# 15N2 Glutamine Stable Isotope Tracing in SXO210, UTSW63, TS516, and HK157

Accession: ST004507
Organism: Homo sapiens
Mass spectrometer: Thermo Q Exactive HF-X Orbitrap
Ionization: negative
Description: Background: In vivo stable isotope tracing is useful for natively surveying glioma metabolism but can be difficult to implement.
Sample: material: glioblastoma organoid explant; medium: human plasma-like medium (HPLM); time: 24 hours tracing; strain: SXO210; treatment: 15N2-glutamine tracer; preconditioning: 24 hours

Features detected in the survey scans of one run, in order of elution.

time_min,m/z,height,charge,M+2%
2.28,257.006,2.8e5,-,-
2.28,525.281,1.9e5,-,-
2.28,221.154,1.9e5,-,-
2.28,213.077,1.8e5,-,-
2.28,768.554,1.7e5,-,-
2.28,202.108,1.7e5,-,-
2.28,113.061,1.6e5,-,-
2.28,120.045,1.6e5,-,-
2.28,283.191,1.4e5,-,-
2.28,792.596,1.3e5,-,-
2.30,139.007,6.9e5,-,-
2.30,619.289,6.7e5,1,-
2.30,157.050,5.4e5,-,-
2.30,621.305,3.7e5,-,-
2.30,181.062,2.9e5,-,-
2.30,450.299,2.8e5,-,-
2.30,475.265,2.7e5,-,-
2.30,294.179,2.0e5,-,-
2.30,597.305,1.7e5,-,-
2.30,410.239,1.7e5,-,-
2.30,391.285,1.4e5,-,-
2.30,241.181,1.2e5,-,-
2.32,599.320,6.4e5,1,-
2.32,815.565,5.2e5,-,-
2.32,143.035,4.4e5,-,-
2.32,449.249,2.8e5,-,-
2.32,572.300,2.6e5,-,-
2.32,102.064,2.4e5,-,-
2.32,570.284,2.1e5,-,-
2.32,845.611,1.9e5,-,-
2.32,865.579,1.5e5,-,-
2.32,224.093,1.5e5,-,-
2.32,732.495,1.5e5,-,-
2.32,867.595,1.4e5,-,-
2.32,220.147,1.3e5,-,-
2.32,197.155,1.2e5,-,-
2.32,127.040,1.2e5,-,-
2.32,113.036,1.1e5,-,-
2.34,321.220,8.8e5,-,-
2.34,546.284,2.5e5,-,-
2.34,544.268,2.2e5,-,-
2.34,843.595,1.8e5,-,-
2.34,90.061,1.7e5,-,-
2.34,168.019,1.5e5,-,-
2.36,524.299,4.7e5,1,-
2.36,522.283,4.6e5,1,-
2.36,568.268,2.6e5,-,-
2.36,92.727,1.6e5,-,-
2.36,809.517,1.6e5,-,-
2.36,759.574,1.5e5,-,-
2.36,93.175,1.2e5,-,-
2.36,87.729,1.1e5,-,-
2.36,847.627,1.0e5,-,-
2.36,92.951,1.0e5,-,-
2.39,824.581,2.6e5,-,-
2.39,122.072,9.8e4,-,-
2.39,92.839,8.7e4,-,-
2.39,90.172,8.7e4,-,-
2.39,670.519,7.4e4,-,-
2.41,106.041,2.4e5,-,-
2.41,322.223,1.9e5,-,-
2.41,909.550,1.7e5,-,-
2.41,218.986,1.5e5,-,-
2.41,352.997,1.5e5,-,-
2.41,159.894,1.3e5,-,-
2.43,225.255,2.4e5,-,-
2.43,182.964,2.4e5,-,-
2.43,820.550,1.8e5,-,-
2.43,172.998,1.6e5,-,-
2.43,76.971,1.5e5,-,-
2.43,450.359,1.5e5,-,-
2.43,297.101,1.1e5,-,-
2.43,204.904,1.0e5,-,-
2.43,507.272,1.0e5,-,-
2.45,83.025,7.7e5,-,-
2.45,889.575,1.4e5,-,-
2.47,133.992,1.5e5,-,-
2.47,137.910,1.2e5,-,-
2.47,871.570,1.0e5,-,-
2.47,794.533,8.7e4,-,-
2.47,454.317,8.7e4,-,-
2.47,211.097,7.9e4,-,-
2.51,791.555,1.7e5,-,-
2.51,833.517,1.7e5,-,-
2.51,858.525,1.6e5,-,-
2.51,821.554,9.9e4,-,-
2.51,795.556,9.6e4,-,-
2.51,155.947,8.1e4,-,-
2.51,890.591,6.5e4,-,-
2.51,725.532,6.3e4,-,-
2.53,860.544,2.1e5,-,-
2.53,150.002,1.7e5,-,-
2.53,784.514,1.6e5,-,-
2.53,849.606,1.3e5,-,-
2.53,914.585,1.1e5,-,-
2.53,158.126,1.0e5,-,-
2.55,86.025,1.7e5,-,-
2.55,90.285,1.6e5,-,-
2.55,125.035,1.6e5,-,-
2.55,422.327,1.6e5,-,-
2.55,826.561,1.2e5,-,-
2.55,912.570,1.1e5,-,-
2.55,112.052,1.1e5,-,-
2.55,725.513,1.0e5,-,-
2.55,215.129,8.8e4,-,-
2.55,127.897,8.7e4,-,-
2.55,617.474,8.7e4,-,-
2.56,674.485,9.8e4,-,-
2.56,155.036,8.2e4,-,-
2.56,772.550,8.0e4,-,-
2.56,248.973,7.8e4,-,-
2.58,153.030,7.6e4,-,-
2.60,187.061,2.3e5,-,-
2.60,183.066,1.3e5,-,-
2.60,856.511,1.3e5,-,-
2.60,103.921,9.2e4,-,-
2.60,700.529,8.5e4,-,-
2.60,240.059,7.5e4,-,-
2.60,736.529,7.2e4,-,-
2.60,201.113,7.0e4,-,-
2.60,101.042,6.5e4,-,-
2.62,83.025,9.7e5,-,-
2.62,106.041,4.7e5,-,-
2.62,841.580,2.3e5,-,-
2.62,149.024,1.5e5,-,-
2.62,178.054,1.2e5,-,-
2.62,426.286,1.2e5,-,-
2.62,109.041,8.8e4,-,-
2.64,105.920,1.6e5,-,-
2.64,111.009,1.2e5,-,-
2.64,170.082,9.0e4,-,-
2.64,112.004,8.1e4,-,-
2.64,283.256,7.9e4,-,-
2.64,194.988,6.9e4,-,-
2.64,154.014,6.7e4,-,-
2.66,87.020,2.4e5,-,-
2.66,135.975,2.3e5,-,-
2.66,352.997,9.4e4,-,-
2.66,349.202,8.9e4,-,-
2.66,127.076,7.4e4,-,-
2.66,794.533,7.3e4,-,-
2.66,165.078,6.7e4,-,-
2.68,94.964,7.6e5,-,-
2.68,166.040,2.1e5,-,-
2.68,259.119,7.8e4,-,-
2.70,144.975,1.3e5,-,-
2.70,759.574,1.1e5,-,-
2.70,105.019,1.1e5,-,-
2.70,870.587,8.6e4,-,-
2.70,254.961,7.5e4,-,-
2.70,182.988,6.8e4,-,-
2.72,911.565,1.2e5,-,-
2.72,164.895,9.1e4,-,-
2.72,463.766,9.0e4,-,-
2.74,94.998,7.6e5,-,-
2.74,165.058,4.3e5,-,-
2.74,98.949,3.0e5,-,-
2.74,100.985,2.3e5,-,-
2.74,224.165,1.5e5,-,-
2.74,137.991,1.1e5,-,-
2.74,121.033,7.7e4,-,-
2.74,868.607,7.6e4,-,-
2.74,226.108,7.1e4,-,-
2.74,671.466,6.9e4,-,-
2.75,164.061,4.9e5,-,-
2.75,135.942,2.0e5,-,-
2.75,155.036,1.2e5,-,-
2.75,192.030,9.1e4,-,-
2.75,187.134,8.9e4,-,-
2.75,225.077,7.9e4,-,-
2.75,309.153,6.1e4,-,-
2.77,156.066,1.5e5,-,-
2.77,75.962,1.4e5,-,-
2.77,179.035,7.1e4,-,-
2.77,163.100,6.5e4,-,-
2.79,139.975,1.5e5,-,-
2.79,822.579,1.4e5,-,-
2.79,297.047,1.1e5,-,-
2.79,146.046,9.5e4,-,-
2.79,795.555,8.1e4,-,-
2.79,96.971,7.3e4,-,-
2.81,232.979,1.7e5,-,-
2.81,116.959,1.1e5,-,-
2.81,183.102,7.0e4,-,-
2.83,131.071,4.8e5,-,-
2.83,79.957,2.3e5,-,-
2.83,165.023,1.3e5,-,-
2.83,447.064,1.3e5,-,-
2.83,473.207,1.1e5,-,-
2.83,87.047,1.0e5,-,-
2.83,701.513,9.8e4,-,-
2.83,74.962,9.3e4,-,-
2.83,173.949,9.3e4,-,-
2.83,127.001,9.1e4,-,-
2.85,154.947,7.6e5,-,-
2.85,232.924,4.1e5,-,-
2.85,194.906,3.4e5,-,-
2.85,137.035,2.1e5,-,-
2.85,80.012,1.4e5,-,-
2.85,792.557,9.2e4,-,-
